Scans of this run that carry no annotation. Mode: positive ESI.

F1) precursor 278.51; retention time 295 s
112.57(6.4),
115.62(23.9),
117.61(12.1),
136.40(9.4),
147.09(12.5),
148.79(29.3),
166.57(66.9),
204.59(96.0),
215.03(6.9),
222.66(9.1),
242.53(8.7),
245.90(20.8),
249.41(7.8),
250.81(12.1),
259.22(20.4),
260.47(35.2),
262.73(26.1),
278.87(100.0)

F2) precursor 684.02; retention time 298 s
354.71(11.7),
358.51(16.0),
428.73(100.0),
683.86(21.8)

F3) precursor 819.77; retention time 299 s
384.73(53.3),
477.95(17.4),
538.40(7.8),
560.72(27.3),
628.06(21.8),
683.02(42.1),
715.54(100.0),
775.00(11.2),
790.88(15.2),
801.67(31.8),
812.96(16.4),
818.10(32.5)

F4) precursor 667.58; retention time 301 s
236.72(35.6),
366.87(32.4),
427.22(100.0),
490.90(29.7),
501.87(22.8),
552.93(7.7),
565.79(63.6),
582.66(23.7),
596.16(30.0),
620.69(7.3),
649.14(8.9)

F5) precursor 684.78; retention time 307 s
354.80(10.6),
358.41(12.7),
359.46(5.9),
428.77(100.0),
429.79(18.7),
666.64(5.8)

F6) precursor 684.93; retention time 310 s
354.82(7.8),
355.69(4.7),
358.45(21.0),
359.46(10.9),
428.76(100.0),
429.76(60.4),
444.59(5.1),
684.78(12.3)

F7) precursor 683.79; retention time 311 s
284.63(6.2),
354.78(13.1),
358.48(26.1),
428.73(100.0),
444.79(4.2),
683.81(6.3)

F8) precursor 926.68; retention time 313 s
630.62(47.3),
743.55(20.1),
763.59(59.4),
764.52(35.3),
778.71(74.5),
811.06(44.5),
830.92(34.3),
836.93(22.2),
861.84(36.3),
865.22(3.7),
881.40(11.1),
908.25(54.6),
926.49(100.0)

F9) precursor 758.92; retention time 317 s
266.66(6.5),
280.82(15.8),
281.99(6.9),
298.44(80.4),
299.49(21.5),
312.53(12.6),
354.81(11.2),
355.74(5.1),
358.42(12.1),
414.75(7.9),
428.80(47.4),
429.75(15.8),
460.52(4.8),
502.67(100.0),
503.75(23.9),
740.62(14.7)

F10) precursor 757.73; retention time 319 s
266.83(11.3),
280.86(14.9),
282.51(10.6),
297.72(15.6),
298.42(100.0),
312.62(7.1),
354.91(4.9),
358.33(43.1),
414.77(4.9),
428.65(38.2),
502.61(53.7),
757.35(4.3)

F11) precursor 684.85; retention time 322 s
354.83(8.7),
355.79(4.4),
358.36(18.8),
359.27(10.1),
428.76(100.0),
429.82(29.5),
444.80(6.5),
666.66(5.2)

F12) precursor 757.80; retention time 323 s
265.14(4.8),
266.78(15.4),
280.90(7.8),
284.83(5.3),
297.44(8.1),
298.44(100.0),
312.60(5.6),
342.13(6.3),
344.38(4.9),
354.72(4.6),
357.60(7.2),
358.32(27.5),
372.53(4.0),
428.77(45.6),
502.65(57.8),
578.05(4.8)

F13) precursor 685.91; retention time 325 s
354.79(6.0),
355.78(9.2),
358.02(5.0),
358.67(14.6),
359.60(8.1),
360.51(10.2),
428.78(56.9),
429.79(100.0),
430.76(66.7),
667.71(4.0),
685.85(9.8)

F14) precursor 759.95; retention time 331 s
266.73(14.0),
267.72(4.5),
280.76(12.6),
281.98(10.1),
282.87(14.9),
297.61(12.3),
298.56(100.0),
299.63(44.6),
300.48(31.7),
313.07(8.0),
354.75(8.0),
358.56(20.4),
359.64(5.5),
360.44(5.6),
414.80(5.0),
415.68(4.2),
428.76(37.9),
429.76(50.7),
430.74(17.8),
445.83(5.9),
446.93(5.1),
502.04(7.0),
502.73(49.0),
503.69(76.5),
504.71(34.0),
647.43(5.3),
741.49(20.8),
759.83(7.3)

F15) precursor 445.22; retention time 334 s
330.95(6.2),
358.27(19.3),
361.02(4.4),
398.69(28.1),
408.89(5.4),
422.43(5.3),
428.70(100.0),
436.10(7.5),
445.19(25.4)

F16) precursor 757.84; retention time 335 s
266.80(5.7),
280.85(6.5),
282.44(5.8),
284.53(6.9),
297.54(10.1),
298.42(100.0),
312.14(4.6),
354.76(7.6),
358.47(27.7),
414.56(4.3),
428.77(46.9),
444.69(4.3),
502.67(70.8)

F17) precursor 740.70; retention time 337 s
360.95(68.4),
466.90(100.0),
511.97(75.1),
582.04(76.5),
634.80(55.0),
637.53(31.6),
638.99(57.3),
655.63(23.5),
657.46(57.9),
663.92(76.7),
696.57(29.1),
723.01(69.3)

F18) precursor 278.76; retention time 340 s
115.73(4.2),
132.57(7.0),
148.84(47.7),
166.60(38.9),
190.88(6.4),
203.86(24.1),
204.58(100.0),
222.82(5.6),
245.36(7.2),
250.45(11.5),
254.84(5.4),
260.05(6.5),
260.77(8.7),
264.05(4.8),
278.80(28.5)

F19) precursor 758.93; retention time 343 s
266.89(7.3),
280.90(14.4),
281.88(8.8),
282.56(7.9),
297.70(7.0),
298.54(96.7),
299.52(24.6),
354.77(8.9),
358.00(6.2),
358.68(10.7),
359.49(4.7),
414.51(12.3),
428.77(48.1),
429.73(15.4),
501.99(4.6),
502.72(100.0),
503.69(43.0),
740.67(10.9),
758.73(5.9)

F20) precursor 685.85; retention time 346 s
354.73(15.5),
355.77(10.7),
356.78(8.5),
358.35(16.2),
359.52(15.4),
360.48(11.5),
428.77(58.7),
429.74(100.0),
430.75(53.6),
445.68(4.6),
651.64(4.5),
667.47(7.8),
684.10(7.1)

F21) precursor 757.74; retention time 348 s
268.76(11.6),
280.83(13.4),
282.45(5.2),
296.67(7.0),
297.89(6.2),
298.50(100.0),
325.08(14.1),
344.28(5.6),
357.40(7.3),
358.34(33.2),
372.67(4.2),
414.78(11.7),
428.73(71.6),
444.79(7.1),
445.52(5.4),
502.66(64.3),
527.89(7.6),
691.55(5.1),
694.76(11.9),
731.92(5.0)

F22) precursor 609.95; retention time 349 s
238.51(7.9),
284.79(5.5),
298.42(10.2),
316.17(5.2),
354.80(100.0),
370.67(7.2),
371.44(4.1),
386.12(5.9),
403.05(4.7),
414.75(4.6),
578.04(6.9),
609.70(37.0)

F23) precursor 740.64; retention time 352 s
361.68(85.3),
497.25(42.2),
665.98(9.0),
673.43(57.0),
677.22(100.0),
708.59(36.1),
722.43(87.4),
740.78(87.4)

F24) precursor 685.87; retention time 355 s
342.43(5.2),
354.80(8.2),
355.80(10.4),
357.14(5.4),
358.60(22.1),
359.57(13.4),
360.44(10.7),
428.76(65.5),
429.81(100.0),
430.79(99.2),
445.85(4.7),
667.55(7.8),
686.02(14.6)

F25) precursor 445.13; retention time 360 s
311.78(4.4),
316.38(10.5),
340.64(8.4),
358.36(28.7),
398.58(16.4),
427.65(5.6),
428.68(100.0),
439.95(7.5)

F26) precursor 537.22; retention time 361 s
235.69(7.8),
280.78(9.0),
294.87(6.7),
298.17(11.6),
300.09(8.3),
314.36(6.5),
362.63(7.1),
366.08(10.0),
373.58(11.7),
409.35(17.0),
423.71(16.6),
424.61(20.5),
434.75(13.8),
475.71(14.0),
479.19(8.6),
484.08(12.2),
485.87(27.9),
490.80(12.2),
491.97(18.1),
503.94(51.4),
504.89(12.6),
505.65(18.5),
508.36(7.1),
515.65(13.5),
519.04(27.1),
519.91(7.6),
522.03(6.5),
536.88(100.0)

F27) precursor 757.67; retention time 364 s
251.04(6.8),
266.76(11.1),
280.69(23.2),
282.23(6.7),
297.78(4.9),
298.46(100.0),
312.66(4.6),
354.83(6.2),
358.27(41.0),
370.65(4.2),
372.19(5.7),
414.87(8.7),
428.68(47.8),
444.46(4.5),
502.70(86.0)

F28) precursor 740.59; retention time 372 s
548.56(86.4),
612.02(70.5),
626.82(41.1),
634.39(33.4),
643.28(40.2),
666.14(44.6),
686.73(25.5),
715.97(100.0),
740.78(11.7)

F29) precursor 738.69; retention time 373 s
444.27(12.5),
516.71(8.4),
573.93(13.1),
577.10(49.4),
579.83(18.6),
589.73(42.2),
625.95(11.6),
626.89(2.7),
666.66(13.6),
723.65(7.8),
738.86(100.0)

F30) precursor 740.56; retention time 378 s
208.49(53.5),
371.91(20.8),
430.46(55.5),
515.25(100.0),
576.91(19.6),
650.49(92.0),
675.93(28.4),
689.01(38.5),
705.28(58.0),
708.00(74.8),
723.52(33.5),
724.31(22.6),
740.74(81.0)

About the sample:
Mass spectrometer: LCQ Advantage
Treatment: untreated
Run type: medium control
Dataset: Biofilm inhibitor taurolithocholic acid alters colony morphology, specialized metabolism, and virulence of Pseudomonas aeruginosa
Tags: Bile acids, biofilms, taurolithocholic acid
MassIVE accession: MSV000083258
